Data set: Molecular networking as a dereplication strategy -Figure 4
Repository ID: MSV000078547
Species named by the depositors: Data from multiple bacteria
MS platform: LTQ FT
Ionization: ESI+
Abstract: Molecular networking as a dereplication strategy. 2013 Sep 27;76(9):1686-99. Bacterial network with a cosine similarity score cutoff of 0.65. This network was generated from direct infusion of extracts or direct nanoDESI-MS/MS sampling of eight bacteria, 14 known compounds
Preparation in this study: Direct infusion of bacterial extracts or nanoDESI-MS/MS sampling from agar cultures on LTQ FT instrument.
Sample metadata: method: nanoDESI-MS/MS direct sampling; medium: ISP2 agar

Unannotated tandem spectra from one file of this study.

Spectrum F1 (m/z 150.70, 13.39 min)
major [> 25 %]: [109.92 132.97]
minor [≤ 25 %]: [92.96 103.96 106.97 109.03 122.99 127.81 131.99]

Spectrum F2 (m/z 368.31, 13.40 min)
major [> 25 %]: [202.93 203.98 204.95 307.00 349.00 350.09]
minor [≤ 25 %]: [139.94 155.99 180.99 184.77 186.89 187.94 206.06 208.86 210.15 228.11 235.12 253.08 254.00 269.11 277.99 278.53 305.12 306.05 307.97 308.98 321.07 321.97 323.00 324.15 324.98 332.23 337.13 346.99 351.14 358.39]

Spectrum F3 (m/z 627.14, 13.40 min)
major [> 25 %]: [351.21 607.27 608.25]
minor [≤ 25 %]: [333.23 352.24 353.22 365.16 366.22 369.18 370.20 383.19 467.12 543.11 609.30]

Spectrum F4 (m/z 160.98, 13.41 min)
major [> 25 %]: [104.94 118.97 129.99 131.97 132.97 141.96 142.94 143.98]
minor [≤ 25 %]: [60.00 80.98 84.04 89.98 90.97 93.07 94.90 99.87 100.92 104.03 107.02 111.91 113.95 114.94 115.98 116.96 118.00 131.02 136.96 137.51 145.05 148.55 150.90 151.62]

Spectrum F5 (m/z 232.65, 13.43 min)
major [> 25 %]: [185.94 186.94 187.94 213.94 214.96]
minor [≤ 25 %]: [72.09 85.90 117.95 126.96 128.06 129.99 131.03 131.99 134.04 147.01 154.92 157.15 158.11 159.99 160.98 162.99 172.08 172.95 173.98 174.96 176.09 184.05 189.07 190.11 191.01 197.11 204.11 205.01 215.93 217.07 222.46]

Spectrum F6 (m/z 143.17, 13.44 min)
major [> 25 %]: [83.98 96.96 122.49 124.93 131.31]
minor [≤ 25 %]: [60.00 73.97 82.94 85.01 95.97 97.96 100.09 100.93 101.93 106.94 113.95 114.94 115.98 119.86 123.95 125.91 127.99 130.31 133.92 134.52]

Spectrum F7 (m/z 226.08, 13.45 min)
major [> 25 %]: [209.04]
minor [≤ 25 %]: [134.91 164.90 177.96 179.02 180.02 180.99 181.98 191.03 194.95 197.00 207.02 208.02 210.01]

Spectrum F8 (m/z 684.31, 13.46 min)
major [> 25 %]: [340.97 527.09 543.06 665.18 666.19 667.17]
minor [≤ 25 %]: [325.06 340.11 341.99 428.96 430.87 444.99 467.14 486.63 502.93 504.02 504.96 511.34 512.06 512.89 521.10 528.00 537.01 563.13 564.94 568.27 585.28 623.07 636.94 638.02 639.23 640.28 646.94 648.13 648.92 664.26]

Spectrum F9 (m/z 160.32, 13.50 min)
major [> 25 %]: [131.98 141.98]
minor [≤ 25 %]: [60.04 69.98 84.06 100.06 100.99 103.10 104.99 108.92 111.91 112.99 113.97 114.97 115.93 117.00 117.93 118.99 129.07 130.01 130.91 132.97 136.79 139.25 141.02 143.01 143.99 144.99 150.41 150.98 151.61]

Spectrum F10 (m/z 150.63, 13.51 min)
major [> 25 %]: [109.90 127.80 132.96]
minor [≤ 25 %]: [80.95 92.99 103.90 106.96 109.02 122.00 122.98 129.94 131.98 133.91]

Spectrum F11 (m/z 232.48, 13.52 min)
major [> 25 %]: [171.95 172.98 185.93 186.93 187.96 213.94 214.96 216.09]
minor [≤ 25 %]: [84.05 86.07 104.02 126.05 127.11 128.05 129.95 130.92 133.03 133.98 145.09 147.03 149.13 154.01 156.99 161.01 174.04 175.12 189.01 190.08 196.02 196.99 202.26 203.84 205.00 213.05 222.48 223.00]

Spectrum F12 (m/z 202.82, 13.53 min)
major [> 25 %]: [117.97 142.93 156.91 183.97 184.96]
minor [≤ 25 %]: [84.04 85.97 89.95 107.13 109.00 112.97 116.05 125.07 125.86 127.89 129.08 129.98 131.94 133.03 134.12 143.91 146.05 146.94 148.65 155.94 157.91 159.07 159.98 161.02 161.90 166.98 169.90 173.09 173.88 175.07 186.01]

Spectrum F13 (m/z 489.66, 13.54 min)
major [> 25 %]: [283.99 285.05 327.06 470.06 471.10 472.11]
minor [≤ 25 %]: [266.90 317.86 325.95 328.13 346.12 360.05 361.16 369.11 371.03 373.20 374.03 375.96 383.96 388.23 388.94 399.10 400.01 407.48 420.81 427.09 428.98 442.92 445.13 446.01 447.09 452.18 456.21 472.97 479.42 480.07]

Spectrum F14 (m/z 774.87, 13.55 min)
major [> 25 %]: [729.27 755.44 756.09 757.38]
minor [≤ 25 %]: [263.04 432.13 489.77 491.91 493.05 518.36 527.28 528.31 543.05 549.27 563.68 627.22 628.18 644.18 645.07 653.22 655.00 659.41 673.77 684.45 689.32 691.13 707.17 713.42 727.45 728.13 730.27 741.27 753.59 756.72 758.14 759.13]

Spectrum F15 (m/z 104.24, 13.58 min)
major [> 25 %]: [60.00 86.91]
minor [≤ 25 %]: [58.01 60.91 85.94]

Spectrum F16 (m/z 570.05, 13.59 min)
major [> 25 %]: [323.09 551.17 552.13 554.14]
minor [≤ 25 %]: [226.97 295.07 309.14 324.20 327.13 341.18 342.19 351.30 365.16 384.97 389.09 389.91 397.75 406.98 422.94 454.05 455.14 467.07 469.19 478.98 483.04 508.93 509.88 511.40 522.90 523.80 526.25 527.16 533.00 534.06 536.16 553.16]

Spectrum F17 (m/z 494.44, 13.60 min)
major [> 25 %]: [304.91 365.11 435.06 449.11 475.13 476.15 477.08]
minor [≤ 25 %]: [150.96 254.86 270.41 272.00 273.02 290.92 291.94 314.14 315.00 331.06 332.95 356.94 364.07 373.99 377.96 380.17 380.90 396.26 402.98 405.14 433.14 434.11 439.20 447.33 447.98 450.47 452.09 456.90 465.23]

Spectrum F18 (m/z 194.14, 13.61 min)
major [> 25 %]: [122.99 175.04]
minor [≤ 25 %]: [71.05 95.19 107.02 108.02 109.07 117.99 118.96 121.01 123.94 124.95 132.98 134.04 134.98 135.90 136.94 137.99 147.04 148.00 149.08 150.07 151.00 151.85 152.93 163.05 165.04 166.06 167.01 169.82 175.99 177.03 177.95 183.93 184.62 185.12]

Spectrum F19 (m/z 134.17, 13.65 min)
major [> 25 %]: [105.09]
minor [≤ 25 %]: [86.98 87.92 90.94 105.94 114.98 115.92]

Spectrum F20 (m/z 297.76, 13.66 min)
major [> 25 %]: [167.99 250.75 279.01 279.99]
minor [≤ 25 %]: [104.12 136.05 140.08 151.02 152.03 158.16 166.08 167.04 168.98 186.17 195.06 197.10 200.00 206.97 207.89 215.90 226.02 227.12 229.96 236.06 236.90 237.99 239.06 241.10 251.95 252.98 254.11 255.14 262.05 280.91 287.92 288.87]

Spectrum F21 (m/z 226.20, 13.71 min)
major [> 25 %]: [206.97 208.04 209.02]
minor [≤ 25 %]: [83.98 129.05 134.84 158.85 164.92 166.04 166.93 172.93 178.01 178.98 179.98 181.00 181.92 184.93 191.04 195.03 196.86 210.00]

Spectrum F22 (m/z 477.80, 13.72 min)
major [> 25 %]: [364.97 459.07 460.03]
minor [≤ 25 %]: [140.04 206.99 250.25 297.04 305.03 306.95 315.08 316.04 317.08 344.15 347.97 358.95 360.13 361.99 363.18 364.11 366.14 386.77 396.99 408.92 410.03 416.24 416.98 417.97 430.90 431.76 433.15 434.11 442.09 448.72 458.47 461.11 468.18]

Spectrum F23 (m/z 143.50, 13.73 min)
major [> 25 %]: [96.96 101.86 124.90]
minor [≤ 25 %]: [60.11 82.94 83.94 84.97 97.94 106.96 114.97 119.82 122.48 125.91 131.25 133.98 134.50]

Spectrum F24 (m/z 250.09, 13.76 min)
major [> 25 %]: [188.90 189.90 230.96 231.96]
minor [≤ 25 %]: [133.99 136.12 137.05 138.02 152.02 166.02 172.82 180.92 191.04 192.94 202.77 203.94 204.84 207.00 207.97 208.88 216.98 219.02 219.99 220.91 222.34 223.04 232.92 234.10 240.51 241.12]

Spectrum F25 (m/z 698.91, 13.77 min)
major [> 25 %]: [355.08 356.04 360.35 441.32 527.10 528.11 529.18 536.10 551.12 652.06 653.09 654.24 655.29 679.17 680.23 681.24]
minor [≤ 25 %]: [357.05 509.20 517.06 518.00 526.22 535.10 537.20 550.13 561.98 568.99 578.24 607.36 630.95 637.02 637.98 639.01 640.05 651.11 661.94 698.64]

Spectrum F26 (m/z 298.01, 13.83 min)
major [> 25 %]: [167.97 278.98 280.00]
minor [≤ 25 %]: [135.97 152.05 155.92 158.11 168.99 183.94 186.10 197.03 198.12 200.12 207.60 211.24 226.17 228.88 229.78 237.04 238.04 239.07 251.00 251.95 253.18 254.08 255.07 255.88 268.04 268.97 269.98 271.00 275.19 281.00 281.96 288.59 289.11]

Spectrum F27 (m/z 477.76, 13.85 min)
major [> 25 %]: [365.03 408.92 416.85 430.88 458.80 459.35 460.13]
minor [≤ 25 %]: [154.97 194.96 221.01 238.94 254.93 298.71 304.94 315.01 340.83 348.18 349.19 357.03 362.22 363.23 378.09 387.06 397.00 409.91 418.06 418.96 420.30 432.21 433.09 434.18 447.01 448.95 450.18 461.02 477.73]

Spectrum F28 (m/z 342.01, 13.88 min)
major [> 25 %]: [295.07 322.95 323.99 324.88 325.99]
minor [≤ 25 %]: [162.08 188.97 194.98 196.95 211.97 238.92 243.00 249.01 259.61 260.95 269.94 271.01 272.58 273.12 279.11 281.05 283.10 285.01 296.22 297.02 298.53 311.03 312.96 314.06 316.96 319.16 327.01 331.50 332.07 332.65 342.22]

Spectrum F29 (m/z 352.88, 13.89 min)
major [> 25 %]: [334.26 335.18]
minor [≤ 25 %]: [156.05 192.98 194.04 209.91 212.06 224.22 226.18 237.00 255.19 262.93 271.96 282.15 291.88 299.28 306.10 310.25 317.24 329.68 333.68 336.19 336.95 344.06]

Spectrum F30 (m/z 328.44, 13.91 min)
major [> 25 %]: [232.88 309.04 309.99 311.01]
minor [≤ 25 %]: [133.99 171.07 187.22 198.16 208.16 213.03 215.03 216.93 226.99 229.11 230.09 236.92 237.98 239.01 251.03 252.18 253.04 257.07 264.94 268.08 269.01 271.21 281.02 282.06 282.97 284.07 285.05 299.13 300.70 313.27 318.02 318.81]

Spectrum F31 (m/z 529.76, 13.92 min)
major [> 25 %]: [347.04 348.02 364.98 366.01 366.99 468.02]
minor [≤ 25 %]: [202.89 349.06 367.98 467.00 469.03 470.02 510.06 511.05 512.10]

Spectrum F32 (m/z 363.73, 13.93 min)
major [> 25 %]: [202.91]
minor [≤ 25 %]: [185.05 246.35 246.91 272.96 273.52 274.85 304.95 334.99 345.05 346.00 346.97]

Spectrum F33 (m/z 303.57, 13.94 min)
major [> 25 %]: [285.03 286.00]
minor [≤ 25 %]: [95.14 121.05 129.99 134.99 146.94 149.12 163.19 175.08 177.00 188.86 204.15 205.16 212.45 213.05 218.95 233.13 235.02 242.96 244.18 245.03 246.06 247.15 256.04 256.93 258.00 259.09 260.21 261.05 266.99 268.07 272.83 275.23 284.05 287.08]

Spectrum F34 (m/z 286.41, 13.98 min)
major [> 25 %]: [257.03 266.97 267.96 269.02]
minor [≤ 25 %]: [103.06 110.14 116.05 165.87 172.07 173.10 186.98 195.12 197.01 208.04 209.12 210.94 212.08 213.20 214.09 215.07 215.98 223.00 224.00 225.06 226.11 227.04 229.08 239.13 240.05 241.04 242.07 243.02 251.13 256.24 258.09 269.92]

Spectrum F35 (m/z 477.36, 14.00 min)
major [> 25 %]: [365.03 387.11 458.11 459.12 460.07]
minor [≤ 25 %]: [278.02 305.06 306.01 314.06 315.11 316.15 330.14 340.10 345.13 347.03 348.09 357.12 359.17 360.17 361.08 362.01 363.05 366.10 379.01 386.13 396.21 401.07 416.11 417.01 418.02 430.08 430.94 432.01 433.14 434.08 441.18]

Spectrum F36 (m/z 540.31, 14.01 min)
major [> 25 %]: [196.97 360.14 365.10 377.06 495.08 521.24 522.07 523.13]
minor [≤ 25 %]: [264.08 338.20 358.87 361.20 368.29 369.25 378.01 407.89 409.97 412.07 419.90 421.01 422.03 443.13 449.48 450.10 472.97 478.91 480.08 481.09 492.83 494.06 496.16 497.06 503.94 505.98 509.39 524.24]

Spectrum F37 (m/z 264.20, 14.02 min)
major [> 25 %]: [182.92 204.83 244.95 245.93 246.91 255.05 255.56]
minor [≤ 25 %]: [116.14 118.00 121.91 143.96 144.97 151.89 174.15 175.09 181.93 183.48 200.06 202.93 203.93 205.94 207.13 217.08 218.95 219.89 221.97 222.76 232.99 233.92 234.47 235.09 237.01 248.00 248.95 254.16 256.11]

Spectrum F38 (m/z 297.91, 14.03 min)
major [> 25 %]: [139.98 167.93 237.96 250.85 279.03 280.07]
minor [≤ 25 %]: [105.04 135.90 152.05 169.00 186.02 194.94 200.06 207.27 211.15 225.12 227.04 229.90 234.96 236.06 237.06 239.01 252.02 252.99 254.03 255.10 261.08 261.98 267.16 268.01 268.96 269.93 271.00 280.95 287.97 288.80]

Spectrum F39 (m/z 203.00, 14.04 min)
major [> 25 %]: [142.97 156.88 183.92 184.93]
minor [≤ 25 %]: [84.22 86.06 88.12 89.93 102.06 103.00 106.18 112.87 114.12 116.14 118.09 126.01 127.39 128.10 130.13 131.94 133.16 141.94 145.10 147.01 156.07 157.84 159.98 160.95 162.06 166.58 167.29 173.79 174.93 178.68 186.16 189.09]

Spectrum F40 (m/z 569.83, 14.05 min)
major [> 25 %]: [508.92 551.13]
minor [≤ 25 %]: [286.95 295.14 305.14 309.17 323.16 341.09 351.26 362.23 365.13 388.25 389.03 397.52 398.27 406.21 407.02 437.09 441.12 448.93 449.98 451.23 453.10 454.03 469.25 483.12 490.54 495.16 509.89 522.93 525.07 526.11 550.15 552.20 553.26 554.15]
